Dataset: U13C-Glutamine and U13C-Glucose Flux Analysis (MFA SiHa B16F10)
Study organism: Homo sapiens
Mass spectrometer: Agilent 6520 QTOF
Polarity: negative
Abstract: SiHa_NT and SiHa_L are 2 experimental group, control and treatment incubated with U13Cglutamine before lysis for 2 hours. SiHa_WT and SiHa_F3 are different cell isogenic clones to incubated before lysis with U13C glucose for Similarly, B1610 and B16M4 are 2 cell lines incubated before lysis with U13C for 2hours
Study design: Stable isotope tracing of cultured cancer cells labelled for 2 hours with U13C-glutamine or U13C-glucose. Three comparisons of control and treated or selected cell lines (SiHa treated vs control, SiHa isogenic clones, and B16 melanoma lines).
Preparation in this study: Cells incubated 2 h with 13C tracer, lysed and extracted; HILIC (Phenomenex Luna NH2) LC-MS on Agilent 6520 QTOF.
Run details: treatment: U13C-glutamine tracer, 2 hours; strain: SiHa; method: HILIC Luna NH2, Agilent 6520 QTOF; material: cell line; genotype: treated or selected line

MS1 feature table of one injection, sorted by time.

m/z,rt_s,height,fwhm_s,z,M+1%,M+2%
408.827,1479,2.0e3,48,-,-,-
690.762,1483,1.6e3,36,-,-,-
551.809,1485,2.1e3,5,-,-,-
632.790,1485,9.8e2,44,-,-,-
544.846,1486,1.3e3,43,-,-,-
314.878,1487,3.0e3,7,-,-,-
174.060,1487,2.0e3,69,-,-,-
272.883,1488,1.6e3,18,-,-,-
276.926,1488,1.4e3,37,-,-,-
330.848,1489,2.5e3,114,-,-,-
175.957,1491,1.7e3,128,-,-,-
313.903,1491,1.1e3,18,-,-,-
478.838,1492,2.3e3,328,-,-,-
392.851,1492,1.9e3,87,-,-,-
890.727,1492,1.0e3,141,-,-,-
624.817,1492,1.0e3,80,-,-,-
296.883,1493,1.5e3,77,-,-,-
556.804,1493,1.0e3,60,-,-,-
516.808,1494,2.4e3,20,-,-,-
390.815,1494,1.2e3,24,-,-,-
137.043,1494,9.8e2,98,-,-,-
196.994,1495,1.3e3,144,-,-,-
581.814,1496,1.7e3,130,-,-,-
728.784,1496,9.9e2,8,-,-,-
235.923,1498,1.3e3,108,-,-,-
1001.919,1499,1.6e3,649,-,-,-
450.787,1499,1.3e3,18,-,-,-
673.763,1499,1.1e3,12,-,-,-
285.096,1500,1.6e3,49,-,-,-
508.811,1500,1.5e3,57,-,-,-
590.764,1500,9.8e2,9,-,-,-
330.898,1501,1.5e3,34,-,-,-
512.795,1501,1.4e3,36,1,42,-
320.890,1501,1.1e3,6,-,-,-
631.793,1502,1.4e3,136,-,-,-
434.838,1502,1.1e3,10,-,-,-
157.947,1502,1.0e3,9,-,-,-
452.820,1503,2.3e3,223,-,-,-
804.767,1503,1.5e3,297,-,-,-
265.003,1503,1.0e3,20,-,-,-
562.816,1504,1.4e3,11,-,-,-
654.751,1505,1.4e3,80,-,-,-
727.787,1506,1.1e3,218,-,-,-
272.883,1507,1.6e3,22,-,-,-
275.109,1507,1.4e3,13,-,-,-
355.856,1507,1.2e3,70,-,-,-
709.775,1507,1.0e3,110,-,-,-
235.924,1509,1.3e3,29,-,-,-
276.929,1511,1.4e3,10,-,-,-
254.954,1513,1.2e3,15,-,-,-
276.880,1515,2.9e3,167,-,-,-
882.746,1515,1.3e3,238,-,-,-
516.808,1517,2.5e3,23,-,-,-
330.998,1517,1.7e3,156,-,-,-
358.877,1517,1.4e3,9,-,-,-
422.862,1517,1.0e3,140,-,-,-
276.926,1518,1.4e3,13,-,-,-
330.897,1518,1.3e3,8,-,-,-
390.814,1518,1.2e3,14,-,-,-
307.082,1518,1.0e3,18,-,-,-
408.829,1519,2.1e3,67,-,-,-
174.057,1519,1.6e3,12,-,-,-
116.962,1519,1.4e3,7,-,-,-
355.854,1519,1.3e3,10,-,-,-
208.070,1520,1.2e3,10,-,-,-
296.886,1521,1.3e3,13,-,-,-
265.004,1522,1.0e3,27,-,-,-
614.787,1523,1.7e3,17,-,-,-
512.795,1523,1.5e3,80,-,-,-
551.810,1525,2.5e3,71,-,-,-
345.014,1525,1.4e3,102,-,-,-
272.883,1525,1.3e3,53,-,-,-
709.776,1525,1.1e3,15,-,-,-
195.036,1525,1.1e3,23,-,-,-
544.841,1525,1.0e3,7,-,-,-
270.933,1526,1.2e3,12,-,-,-
434.832,1527,1.2e3,44,-,-,-
314.884,1528,2.5e3,11,-,-,-
332.883,1528,2.2e3,42,-,-,-
350.914,1528,1.0e3,27,-,-,-
598.816,1529,1.2e3,48,-,-,-
556.806,1529,1.0e3,53,-,-,-
621.823,1530,1.5e3,115,-,-,-
880.025,1530,1.2e3,53,-,-,-
820.734,1530,1.0e3,127,-,-,-
956.975,1531,1.1e3,115,-,-,-
212.911,1532,1.1e3,33,-,-,-
544.847,1532,1.1e3,67,-,-,-
319.887,1533,1.6e3,17,-,-,-
276.926,1533,1.5e3,8,-,-,-
699.795,1533,1.4e3,6,-,-,-
260.922,1534,2.4e3,8,-,-,-
631.786,1534,1.1e3,14,-,-,-
355.857,1535,1.3e3,27,-,-,-
794.736,1535,9.9e2,92,-,-,-
210.915,1536,3.0e3,12,-,-,-
717.761,1536,1.3e3,232,-,-,-
493.802,1536,1.1e3,82,-,-,-
450.792,1537,1.1e3,8,-,-,-
392.851,1538,1.8e3,64,-,-,-
709.782,1538,1.0e3,5,-,-,-
865.737,1539,1.2e3,86,-,-,-
374.852,1540,2.8e3,24,-,-,-
296.886,1540,1.7e3,12,-,-,-
786.756,1540,1.4e3,156,-,-,-
270.936,1540,1.2e3,8,-,-,-
307.080,1541,1.2e3,60,-,-,-
198.956,1541,1.0e3,30,-,-,-
285.096,1542,1.3e3,10,-,-,-
673.767,1544,1.4e3,42,-,-,-
659.790,1544,1.3e3,252,-,-,-
195.034,1544,1.2e3,15,-,-,-
330.897,1545,1.2e3,60,-,-,-
999.921,1546,1.7e3,336,-,-,-
276.930,1547,1.2e3,8,-,-,-
582.813,1547,1.0e3,91,-,-,-
562.812,1547,1.0e3,7,-,-,-
313.900,1548,1.6e3,108,-,-,-
839.744,1548,1.3e3,123,-,-,-
270.931,1549,1.2e3,10,-,-,-
537.807,1550,2.9e3,291,-,-,-
345.014,1550,1.6e3,25,-,-,-
699.791,1550,1.5e3,62,-,-,-
358.881,1550,1.3e3,76,-,-,-
174.057,1551,1.8e3,10,-,-,-
648.808,1552,1.2e3,137,-,-,-
417.871,1554,1.2e3,7,-,-,-
715.759,1554,1.0e3,89,-,-,-
270.933,1555,1.2e3,22,-,-,-
742.761,1555,1.2e3,9,-,-,-
285.048,1556,2.3e3,121,-,-,-
192.904,1556,2.1e3,47,-,-,-
285.098,1556,1.3e3,10,-,-,-
348.861,1557,1.4e3,12,-,-,-
320.886,1557,1.3e3,71,-,-,-
374.852,1558,2.4e3,25,-,-,-
813.746,1560,1.2e3,86,-,-,-
285.092,1561,1.2e3,7,-,-,-
332.885,1562,2.0e3,27,-,-,-
598.811,1563,1.1e3,9,-,-,-
312.836,1564,1.3e3,26,-,-,-
350.913,1564,9.9e2,9,-,-,-
355.857,1565,1.3e3,21,-,-,-
559.809,1566,1.4e3,54,-,-,-
598.820,1566,1.4e3,20,-,-,-
285.097,1567,1.5e3,13,-,-,-
390.815,1567,1.1e3,37,-,-,-
562.808,1567,1.0e3,14,-,-,-
460.826,1567,1.0e3,15,-,-,-
538.805,1569,1.6e3,118,-,-,-
659.792,1569,1.0e3,39,-,-,-
275.879,1570,2.7e3,9,-,-,-
176.934,1570,1.7e3,15,-,-,-
381.904,1571,9.9e2,22,-,-,-
390.965,1572,2.0e3,145,1,33,-
736.768,1573,1.6e3,304,-,-,-
276.931,1573,1.1e3,8,-,-,-
708.775,1574,1.9e3,188,1,60,-
514.947,1575,1.4e3,170,-,-,-
450.782,1575,1.3e3,36,-,-,-
314.879,1576,3.1e3,89,-,-,-
348.858,1576,1.4e3,19,-,-,-
641.782,1577,1.0e3,37,-,-,-
459.830,1578,2.1e3,181,-,-,-
276.923,1578,1.4e3,12,-,-,-
417.873,1578,1.2e3,30,-,-,-
715.764,1578,1.2e3,33,-,-,-
433.834,1579,1.2e3,112,-,-,-
812.747,1580,1.6e3,224,-,-,-
726.788,1581,1.8e3,293,-,-,-
698.757,1581,1.4e3,115,-,-,-
296.887,1581,1.4e3,28,-,-,-
235.923,1581,1.3e3,63,-,-,-
265.006,1581,1.2e3,52,-,-,-
735.770,1582,2.1e3,248,-,-,-
597.811,1584,1.6e3,16,-,-,-
319.890,1584,1.5e3,11,-,-,-
254.956,1584,1.3e3,22,-,-,-
555.813,1584,1.2e3,82,-,-,-
864.737,1585,1.4e3,22,-,-,-
350.912,1585,1.1e3,12,-,-,-
374.852,1586,2.5e3,13,-,-,-
516.809,1586,2.4e3,28,-,-,-
672.752,1586,2.3e3,175,-,-,-
408.823,1586,1.3e3,13,-,-,-
787.754,1586,1.1e3,104,-,-,-
728.780,1586,1.0e3,46,-,-,-
210.918,1587,2.4e3,46,-,-,-
330.903,1587,1.1e3,14,-,-,-
556.804,1588,9.9e2,14,-,-,-
313.989,1588,9.9e2,21,-,-,-
882.741,1588,9.9e2,21,1,71,-
630.792,1589,2.5e3,202,-,-,-
674.785,1589,1.6e3,62,-,-,-
698.757,1589,1.3e3,21,-,-,-
434.829,1589,1.3e3,28,-,-,-
551.807,1590,2.4e3,44,-,-,-
654.748,1590,1.7e3,59,-,-,-
286.913,1590,1.2e3,89,-,-,-
254.907,1592,2.7e3,35,-,-,-
332.884,1592,2.1e3,34,-,-,-
681.793,1592,1.7e3,17,-,-,-
597.804,1592,1.5e3,20,-,-,-
590.766,1592,1.2e3,78,-,-,-
272.886,1592,1.0e3,7,-,-,-
314.880,1593,2.7e3,12,-,-,-
408.828,1593,1.8e3,19,-,-,-
334.148,1593,1.1e3,40,-,-,-
508.812,1594,1.7e3,80,-,-,-
794.736,1594,1.1e3,30,-,-,-
718.759,1594,1.1e3,153,-,-,-
613.786,1595,2.3e3,204,-,-,-
598.818,1595,1.3e3,9,-,-,-
418.866,1595,1.1e3,39,-,-,-
716.760,1596,2.0e3,311,-,-,-
264.007,1596,1.4e3,5,-,-,-
673.761,1596,1.4e3,27,-,-,-
216.913,1596,1.1e3,4,-,-,-
319.888,1597,1.7e3,30,-,-,-
733.769,1597,1.6e3,289,-,-,-
177.043,1597,1.5e3,10,-,-,-
270.937,1597,1.1e3,11,-,-,-
710.772,1597,1.1e3,29,-,-,-
614.783,1598,2.0e3,29,-,-,-
392.851,1598,1.6e3,48,-,-,-
631.793,1598,1.6e3,77,-,-,-
417.874,1598,1.0e3,21,-,-,-
516.803,1599,2.2e3,19,-,-,-
593.778,1599,1.7e3,79,-,-,-
340.896,1599,1.6e3,41,-,-,-
235.927,1599,1.2e3,11,-,-,-
632.791,1599,1.2e3,26,-,-,-
348.862,1599,1.1e3,13,-,-,-
460.829,1599,9.9e2,27,-,-,-
690.763,1600,1.9e3,127,1,55,-
408.835,1600,1.1e3,10,-,-,-
551.803,1601,2.5e3,16,-,-,-
555.816,1601,1.1e3,16,-,-,-
198.958,1601,1.0e3,13,-,-,-
356.996,1602,1.5e3,49,-,-,-
629.772,1602,1.0e3,30,-,-,-
332.882,1603,1.6e3,19,-,-,-
611.789,1604,1.3e3,143,-,-,-
632.795,1604,1.1e3,12,-,-,-
374.862,1605,1.6e3,16,-,-,-
261.131,1605,1.0e3,25,-,-,-
314.885,1606,2.2e3,36,-,-,-
168.965,1606,1.8e3,127,-,-,-
175.958,1606,1.7e3,117,-,-,-
296.887,1606,1.6e3,25,-,-,-
493.801,1606,1.2e3,73,-,-,-
635.358,1606,1.1e3,11,-,-,-
628.746,1607,2.0e3,153,-,-,-
215.914,1607,1.1e3,112,-,-,-
256.877,1607,1.1e3,24,-,-,-
295.890,1609,2.9e3,197,-,-,-
390.966,1609,2.0e3,99,-,-,-
432.265,1609,1.8e3,15,-,-,-
270.936,1609,1.1e3,14,-,-,-
489.290,1611,1.2e3,17,-,-,-
592.327,1611,1.1e3,25,-,-,-
402.198,1612,1.2e3,12,-,-,-
629.755,1612,1.2e3,9,-,-,-
608.356,1614,1.1e3,13,-,-,-
516.797,1614,1.1e3,14,-,-,-
476.291,1614,1.0e3,13,-,-,-
474.286,1614,1.0e3,17,-,-,-
374.857,1615,1.5e3,25,-,-,-
235.925,1615,1.3e3,19,-,-,-
216.913,1615,1.0e3,21,-,-,-
345.016,1616,2.3e3,50,-,-,-
268.157,1616,1.5e3,12,-,-,-
256.961,1616,1.1e3,47,-,-,-
682.368,1616,1.0e3,18,-,-,-
735.382,1616,1.0e3,8,-,-,-
416.869,1617,1.7e3,17,-,-,-
447.270,1617,1.4e3,21,-,-,-
519.331,1617,1.4e3,7,-,-,-
659.360,1617,1.3e3,48,-,-,-
157.124,1617,1.3e3,28,-,-,-
669.367,1617,1.1e3,25,-,-,-
404.984,1617,1.1e3,96,-,-,-
684.359,1617,1.1e3,17,-,-,-
657.351,1618,1.1e3,10,-,-,-
715.381,1619,1.3e3,35,-,-,-
685.371,1619,1.3e3,20,1,70,-
261.131,1619,1.2e3,17,-,-,-
574.314,1619,1.0e3,21,-,-,-
717.388,1620,1.3e3,35,-,-,-
791.406,1620,1.0e3,8,-,-,-
651.358,1620,1.0e3,25,-,-,-
658.350,1620,9.8e2,29,-,-,-
330.996,1621,2.6e3,217,-,-,-
463.274,1621,1.5e3,20,-,-,-
683.360,1621,1.3e3,27,-,-,-
477.291,1621,1.3e3,65,-,-,-
700.382,1621,1.3e3,16,-,-,-
619.360,1621,1.0e3,9,-,-,-
519.323,1622,1.4e3,25,-,-,-
737.364,1622,1.2e3,18,-,-,-
687.374,1622,1.2e3,18,-,-,-
591.334,1622,1.1e3,22,-,-,-
521.304,1622,9.9e2,16,-,-,-
675.371,1622,9.8e2,34,-,-,-
727.385,1622,9.8e2,13,-,-,-
285.049,1623,3.0e3,56,-,-,-
196.994,1623,1.9e3,50,-,-,-
195.033,1623,1.7e3,41,-,-,-
609.348,1623,1.3e3,16,1,63,-
635.361,1623,1.2e3,30,-,-,-
623.365,1623,1.2e3,33,-,-,-
503.291,1623,1.2e3,33,-,-,-
487.292,1623,1.1e3,9,-,-,-
656.345,1623,1.1e3,15,-,-,-
607.381,1624,2.5e3,61,-,-,-
196.997,1624,1.6e3,25,-,-,-
553.334,1624,1.1e3,19,-,-,-
304.171,1625,1.5e3,24,-,-,-
491.300,1625,1.4e3,65,-,-,-
418.249,1625,1.4e3,93,-,-,-
644.361,1625,1.3e3,17,-,-,-
171.141,1625,1.2e3,15,-,-,-
671.362,1625,1.2e3,32,-,-,-
911.448,1625,1.0e3,14,-,-,-
535.317,1625,9.9e2,8,-,-,-
236.180,1627,2.8e3,17,-,-,-
701.383,1627,1.8e3,37,1,42,-
350.026,1627,1.3e3,19,-,-,-
735.366,1627,1.2e3,15,-,-,-
315.255,1627,1.0e3,19,-,-,-
363.209,1627,1.0e3,10,-,-,-
60.019,1628,1.3e3,18,-,-,-
311.223,1628,1.2e3,10,-,-,-
630.334,1628,1.1e3,10,-,-,-
486.969,1628,1.0e3,18,-,-,-
475.302,1629,2.5e3,74,-,-,-
447.275,1629,2.4e3,79,-,-,-
643.365,1629,2.2e3,35,-,-,-
345.014,1629,1.9e3,10,-,-,-
235.112,1629,1.8e3,53,-,-,-
257.930,1629,1.7e3,10,-,-,-
645.361,1629,1.4e3,29,-,-,-
449.290,1630,2.5e3,59,-,-,-
380.977,1630,1.7e3,23,-,-,-
199.171,1630,1.5e3,25,-,-,-
269.213,1630,1.4e3,15,-,-,-
699.389,1631,2.4e3,47,1,45,-
473.290,1631,2.0e3,83,-,-,-
519.332,1631,1.6e3,16,-,-,-
617.355,1631,1.5e3,22,-,-,-
313.990,1631,1.1e3,28,-,-,-
494.970,1632,1.3e3,12,3,81,-
493.313,1632,1.1e3,13,-,-,-
641.363,1632,1.0e3,13,-,-,-
514.675,1633,1.8e3,15,-,-,-
404.232,1633,1.7e3,82,-,-,-
673.371,1633,1.3e3,46,-,-,-
175.957,1633,1.3e3,23,-,-,-
434.277,1633,1.1e3,22,-,-,-
483.301,1633,1.1e3,18,-,-,-
296.886,1633,1.0e3,12,-,-,-
427.001,1634,3.1e3,18,1,33,-
408.992,1634,3.0e3,15,-,-,-
325.035,1634,2.1e3,19,-,-,-
489.297,1634,1.4e3,7,-,-,-
444.972,1634,1.3e3,28,-,-,-
476.300,1634,1.2e3,17,-,-,-
551.335,1634,1.1e3,26,-,-,-
260.919,1634,1.1e3,6,-,-,-
192.902,1634,1.0e3,7,-,-,-
256.960,1634,9.9e2,9,-,-,-
448.267,1635,1.9e3,82,-,-,-
430.973,1635,1.6e3,21,-,-,-
439.286,1635,1.0e3,14,-,-,-
667.373,1635,9.9e2,9,-,-,-
168.967,1636,1.3e3,11,-,-,-
450.283,1636,1.1e3,14,-,-,-
609.354,1637,1.3e3,32,-,-,-
390.251,1637,1.2e3,32,-,-,-
461.290,1638,2.3e3,38,-,-,-
295.159,1638,2.2e3,21,-,-,-
406.245,1638,1.6e3,26,-,-,-
217.103,1638,1.2e3,43,-,-,-
450.291,1638,1.0e3,16,-,-,-
304.170,1639,1.6e3,78,-,-,-
347.207,1639,1.0e3,18,-,-,-
433.293,1640,2.7e3,57,-,-,-
463.279,1640,1.6e3,71,-,-,-
956.976,1640,1.2e3,27,-,-,-
263.105,1640,1.2e3,8,-,-,-
293.177,1640,1.1e3,10,-,-,-
193.057,1641,2.0e3,62,-,-,-
323.190,1641,1.6e3,17,-,-,-
304.174,1641,1.6e3,15,-,-,-
347.212,1641,1.1e3,33,-,-,-
192.071,1642,2.5e3,187,-,-,-
297.153,1642,1.7e3,20,-,-,-
423.041,1642,1.3e3,15,-,-,-
880.022,1642,1.3e3,112,-,-,-
347.106,1642,1.2e3,19,-,-,-
